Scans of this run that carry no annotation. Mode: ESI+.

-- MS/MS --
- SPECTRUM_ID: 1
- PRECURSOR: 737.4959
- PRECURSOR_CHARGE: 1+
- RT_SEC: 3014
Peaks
100.1093/0.02
124.9992/0.03
126.1027/0.04
184.0727/1.00
185.0762/0.13
289.8509/0.02
306.7881/0.02
314.2223/0.02
426.2135/0.02
493.2393/0.02
549.3126/0.03
605.3741/0.11
639.4399/0.17
661.4355/0.09

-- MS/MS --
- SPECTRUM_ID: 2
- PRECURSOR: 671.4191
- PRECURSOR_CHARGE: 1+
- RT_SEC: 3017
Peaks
91.0091/0.11
100.0067/0.10
100.1277/0.12
122.0870/0.10
213.1370/0.10
215.8622/0.10
295.9339/0.10
336.8580/0.11
352.3512/0.11
385.4753/0.11
386.0750/0.11
460.4136/0.15
500.2351/0.29
501.2422/0.31
583.5103/0.18
614.5308/1.00
615.5486/0.15

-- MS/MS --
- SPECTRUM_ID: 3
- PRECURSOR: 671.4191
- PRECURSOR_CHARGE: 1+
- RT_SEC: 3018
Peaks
255.1921/0.06
259.1552/0.05
282.0362/0.05
316.3132/0.07
385.4379/0.04
460.4412/0.08
467.3809/0.05
471.4502/0.05
508.5677/0.06
527.6035/0.06
559.5229/0.10
577.2408/0.04
583.5609/0.08
595.5447/0.12
611.3773/0.25
612.4055/0.41
613.4294/0.65
614.5034/0.61
615.5439/0.34
625.5056/0.05
627.8217/0.05
629.5216/0.06
635.6935/0.05
636.4102/0.05
638.6617/0.08
652.5568/0.25
653.5377/1.00
654.6577/0.24

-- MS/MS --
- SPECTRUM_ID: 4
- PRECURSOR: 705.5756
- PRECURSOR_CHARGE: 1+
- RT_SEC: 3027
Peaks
104.1065/0.01
124.9993/0.03
184.0726/1.00
185.0763/0.27
186.0770/0.11

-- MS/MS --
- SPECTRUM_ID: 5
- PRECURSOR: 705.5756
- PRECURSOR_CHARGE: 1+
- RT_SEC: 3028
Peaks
183.9697/1.00
184.9684/0.25
185.9679/0.10
686.6711/0.05
687.6996/0.11

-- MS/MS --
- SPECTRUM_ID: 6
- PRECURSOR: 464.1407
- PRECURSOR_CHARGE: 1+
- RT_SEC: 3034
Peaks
117.0499/0.02
144.1712/0.02
147.0653/0.08
149.0445/0.15
151.0409/0.04
161.1583/0.02
209.2552/0.02
225.0421/0.03
274.8743/0.03
275.9981/0.03
317.9726/0.03
341.0168/0.15
342.0181/0.17
343.0143/1.00
358.9732/0.02
359.0275/0.05
360.0290/0.09
361.0251/0.44
411.1457/0.03
431.0859/0.27

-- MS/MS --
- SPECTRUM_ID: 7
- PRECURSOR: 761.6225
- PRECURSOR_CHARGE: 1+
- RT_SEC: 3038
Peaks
165.9836/0.01
183.9960/1.00
185.0552/0.16
215.1307/0.01
281.0202/0.01
282.1249/0.01
451.4392/0.01
504.4872/0.02
505.2715/0.02
539.4164/0.01
563.4413/0.01
576.0157/0.02
576.6848/0.05
578.6425/0.01
618.7070/0.01
620.6699/0.01
663.4523/0.06
665.5397/0.01
687.6566/0.01
701.6945/0.04
702.6390/0.11
703.6545/0.10
718.6776/0.02
725.8654/0.02
726.8214/0.02
743.6335/0.09
744.7126/0.04
746.2803/0.01

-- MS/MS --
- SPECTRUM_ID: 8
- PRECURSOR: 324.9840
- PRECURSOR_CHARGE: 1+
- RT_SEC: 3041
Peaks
95.0894/0.08
97.0550/0.06
109.1184/0.04
123.1487/0.06
125.0973/0.03
151.1442/0.04
153.0150/0.03
163.1978/0.05
169.1880/0.03
180.0905/0.04
191.1778/0.03
193.1568/0.07
211.2173/0.05
213.2490/0.03
233.1120/0.08
247.2654/0.05
252.2458/0.03
264.1483/0.12
265.1368/0.34
266.1015/0.03
267.2550/0.15
269.2161/0.03
271.2620/0.33
282.9755/0.10
289.2859/0.15
306.3432/0.23
307.2390/1.00
308.2859/0.07

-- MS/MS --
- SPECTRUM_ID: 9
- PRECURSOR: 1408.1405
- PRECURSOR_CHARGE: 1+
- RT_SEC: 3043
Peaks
367.2395/0.02
685.6925/0.02
686.6680/0.02
703.6649/0.72
704.6621/1.00
705.6549/0.37
717.6910/0.04
718.6968/0.04
719.7474/0.01
807.8722/0.01
886.6722/0.45
887.7100/0.79
888.7069/0.32

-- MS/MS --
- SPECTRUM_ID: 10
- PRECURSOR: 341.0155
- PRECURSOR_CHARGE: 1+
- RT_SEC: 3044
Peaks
73.0885/0.02
80.9957/0.03
83.1064/0.02
94.9598/0.06
97.0819/0.05
109.0729/0.04
111.1231/0.02
123.0432/0.03
137.0664/0.02
149.0767/0.01
165.1928/0.02
177.2256/0.01
179.2192/0.01
209.1011/0.03
227.0576/0.01
247.3137/0.01
249.3030/0.02
267.2523/0.07
269.2063/0.01
281.2160/0.03
285.3254/0.14
295.0941/0.01
305.2815/0.02
322.3679/0.02
323.3072/0.08
324.9398/1.00
326.0237/0.04
327.0705/0.02

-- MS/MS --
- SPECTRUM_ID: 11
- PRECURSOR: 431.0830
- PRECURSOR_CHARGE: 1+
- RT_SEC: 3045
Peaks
311.3140/0.02
318.9091/0.01
320.9204/0.02
341.0657/0.15
342.0499/0.15
343.0168/1.00
343.9784/0.02
359.0337/0.02
360.0857/0.02
361.0278/0.10
413.4886/0.02

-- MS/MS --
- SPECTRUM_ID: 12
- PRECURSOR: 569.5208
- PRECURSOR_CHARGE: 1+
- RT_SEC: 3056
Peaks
198.1660/0.04
289.2200/0.04
325.3002/0.06
343.3464/0.06
367.1806/0.06
425.7171/0.07
429.0913/0.23
439.3665/0.05
469.5709/0.05
470.3855/0.06
479.5371/0.12
481.3138/0.04
489.4193/0.06
495.4463/0.06
506.4909/0.05
509.4161/0.16
510.7074/0.07
511.4555/0.25
512.5854/0.06
513.4177/0.16
519.3708/0.07
534.5878/0.09
541.5804/0.04
550.8351/0.27
551.4882/1.00
552.4473/0.49
553.7081/0.09
560.6447/0.15

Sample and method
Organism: Homo sapiens
Mass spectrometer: LTQ Orbitrap Velos
Material: Calu-3 2B4 cells
Time: 24 hours
Method: lipidomics, positive mode
Treatment: MERS-CoV delta4b mutant infection
Title: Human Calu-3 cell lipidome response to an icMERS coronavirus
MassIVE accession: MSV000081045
